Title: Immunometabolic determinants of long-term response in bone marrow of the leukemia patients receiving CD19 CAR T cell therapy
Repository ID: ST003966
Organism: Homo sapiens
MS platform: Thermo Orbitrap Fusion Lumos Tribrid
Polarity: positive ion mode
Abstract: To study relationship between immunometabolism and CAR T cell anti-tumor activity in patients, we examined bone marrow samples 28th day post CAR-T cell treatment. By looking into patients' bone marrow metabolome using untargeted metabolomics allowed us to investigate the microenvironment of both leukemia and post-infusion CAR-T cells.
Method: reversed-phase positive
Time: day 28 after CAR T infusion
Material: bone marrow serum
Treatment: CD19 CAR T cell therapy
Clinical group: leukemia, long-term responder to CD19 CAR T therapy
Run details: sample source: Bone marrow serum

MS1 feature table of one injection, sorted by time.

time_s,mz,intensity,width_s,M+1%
60,129.052,8.8e5,10,-
60,310.913,4.9e6,5,-
60,462.862,1.7e6,3,-
60,540.886,1.4e6,5,-
60,394.874,9.9e5,5,-
60,161.129,7.8e5,4,-
61,726.827,4.8e6,2,-
61,734.814,4.7e6,2,-
61,658.841,4.4e6,2,-
61,870.789,4.3e6,2,-
61,794.815,4.0e6,2,-
61,802.801,3.4e6,2,-
61,862.802,3.4e6,2,-
61,938.776,3.2e6,2,-
61,178.286,3.0e6,4,-
61,258.899,1.8e6,4,-
61,336.016,1.2e6,5,-
61,257.162,1.1e6,8,-
61,106.951,9.9e5,4,-
61,245.100,8.4e5,10,-
61,200.041,4.0e6,3,-
61,355.058,3.7e6,2,-
61,120.003,3.2e6,2,-
61,178.059,2.5e6,4,-
61,174.124,2.4e6,2,-
61,179.090,1.1e6,3,-
61,306.977,9.9e5,2,-
61,413.266,7.6e5,9,-
62,150.014,5.6e6,2,-
62,134.019,3.3e6,2,-
62,177.025,3.2e6,2,-
62,188.139,2.5e6,2,-
62,110.071,8.5e5,5,-
62,248.999,5.6e6,2,-
62,306.958,4.4e6,2,-
62,207.014,4.3e6,2,-
62,152.032,3.7e6,2,-
62,198.862,3.3e6,2,-
62,196.865,3.2e6,2,-
62,169.986,3.1e6,2,-
62,308.955,3.1e6,2,-
62,359.091,2.6e6,2,-
62,185.032,2.4e6,2,-
62,155.043,2.1e6,2,-
62,337.172,2.1e6,2,-
62,139.982,1.4e6,5,-
62,148.004,1.4e6,2,-
62,133.061,1.2e6,2,-
62,264.973,7.1e5,2,-
63,143.988,2.0e6,3,-
63,142.047,1.3e6,2,-
63,145.985,7.4e5,3,-
63,118.061,6.9e5,2,-
64,120.065,5.4e6,2,-
64,192.024,3.4e6,3,-
64,170.042,2.8e6,3,-
64,214.006,2.4e6,3,-
64,271.965,1.8e6,3,-
64,261.011,5.1e6,3,-
64,136.048,4.5e6,2,-
64,219.026,4.0e6,5,6
64,318.970,2.9e6,5,9
64,198.085,2.4e6,3,-
64,176.103,2.3e6,2,-
64,227.125,2.0e6,2,-
64,159.076,1.9e6,2,-
64,376.928,1.9e6,4,-
64,127.039,1.6e6,2,-
64,378.925,1.4e6,4,-
64,501.030,1.3e6,3,-
64,372.087,8.1e5,2,-
64,163.109,7.4e5,2,-
64,220.067,7.2e5,2,-
64,558.988,7.2e5,3,-
64,616.946,7.0e5,3,-
65,280.092,3.2e6,3,-
65,325.112,2.6e6,2,17
65,145.049,1.8e6,5,9
65,263.008,1.8e6,3,-
65,441.074,1.8e6,3,13
65,499.033,1.8e6,3,-
65,198.097,1.2e6,4,-
65,405.050,1.0e6,2,-
65,427.032,8.2e5,3,-
65,316.111,7.7e5,2,-
66,309.129,3.5e6,3,13
66,252.107,1.4e6,3,-
66,331.111,1.4e6,3,-
66,274.089,1.2e6,3,-
66,203.150,3.7e6,2,10
66,154.059,1.0e6,2,-
67,365.105,2.0e6,4,13
68,188.103,1.2e6,2,-
68,138.055,2.9e6,2,13
69,276.119,4.1e6,3,12
69,298.101,1.8e6,3,13
69,320.083,1.1e6,3,-
69,138.053,5.6e6,2,7
69,160.034,3.3e6,2,6
69,527.158,2.2e6,5,21
69,153.127,7.3e5,8,-
70,164.930,8.6e5,15,-
70,374.099,7.3e5,28,-
70,141.066,1.0e6,3,-
72,355.070,5.5e6,29,28
72,223.064,1.5e6,36,-
72,268.245,1.4e6,19,-
72,131.081,1.4e6,2,-
72,341.994,1.1e6,3,11
72,339.996,1.1e6,3,-
72,153.127,8.3e5,15,-
72,373.098,3.2e6,29,-
72,296.047,1.8e6,3,-
72,246.091,1.2e6,2,-
73,176.128,9.1e5,3,-
73,259.093,7.4e5,2,-
73,175.108,7.3e5,3,-
73,119.016,1.2e6,2,-
74,144.102,5.5e6,3,7
74,251.100,1.1e6,2,-
76,146.081,2.0e6,2,18
77,146.081,5.2e6,2,7
77,137.987,9.1e5,3,-
77,145.050,7.7e5,9,-
78,138.986,1.0e6,4,-
78,188.128,1.5e6,3,-
78,249.108,1.0e6,3,-
78,140.982,9.0e5,4,-
78,153.998,8.8e5,5,-
78,125.986,8.8e5,6,-
79,113.964,1.1e6,5,-
79,161.038,8.2e5,3,-
79,128.951,7.4e5,5,-
79,130.008,6.8e5,7,-
80,116.966,3.2e6,8,-
80,141.959,2.2e6,5,-
80,277.103,8.5e5,3,-
80,140.982,8.4e5,2,-
81,217.130,2.4e6,2,-
82,139.050,1.5e6,3,-
82,482.286,1.4e6,3,-
82,317.212,9.6e5,3,-
82,170.100,4.6e6,4,4
82,438.322,2.8e6,3,23
82,414.342,1.8e6,2,-
82,420.311,1.5e6,2,-
82,460.304,1.4e6,3,-
82,335.175,1.3e6,3,-
82,313.193,1.3e6,3,-
82,178.287,1.1e6,3,-
82,429.306,8.9e5,2,-
82,400.353,8.6e5,2,-
82,436.325,7.1e5,3,-
83,430.272,1.5e6,2,23
83,178.289,1.4e6,3,-
83,474.236,8.5e5,2,-
83,412.261,7.4e5,2,-
84,140.068,1.9e6,2,-
84,162.050,1.4e6,3,-
84,327.125,8.4e5,3,-
84,178.053,7.2e5,2,-
85,192.033,1.9e6,6,-
85,203.139,1.7e6,3,-
85,137.987,1.4e6,8,-
85,226.082,9.2e5,3,-
85,186.113,3.3e6,2,9
85,219.098,3.1e6,3,8
85,116.071,1.2e6,5,-
85,189.073,9.2e5,3,-
86,189.123,1.2e6,3,-
86,181.053,7.8e5,2,-
86,148.097,4.2e6,3,7
86,245.077,3.7e6,2,10
86,209.056,1.8e6,2,11
86,138.986,1.5e6,6,-
86,186.956,1.3e6,6,-
86,125.987,1.1e6,3,-
86,155.045,7.7e5,2,-
87,116.966,4.4e6,6,-
87,167.977,2.1e6,6,-
87,158.003,1.4e6,6,-
87,140.982,1.3e6,5,-
87,192.159,1.0e6,3,-
87,172.133,9.0e5,3,-
87,135.945,7.4e5,6,-
87,144.961,7.3e5,6,-
88,158.961,4.8e6,6,3
88,141.959,2.8e6,6,4
88,145.050,8.3e5,30,-
88,153.127,8.1e5,15,-
88,130.008,8.0e5,5,-
88,144.102,7.0e5,2,-
88,269.074,1.3e6,2,-
89,266.984,5.2e6,3,-
89,194.619,3.8e6,2,-
89,388.230,3.3e6,2,-
89,398.991,2.8e6,2,-
89,144.102,2.0e6,2,-
89,267.953,1.5e6,2,-
89,434.968,1.2e6,2,-
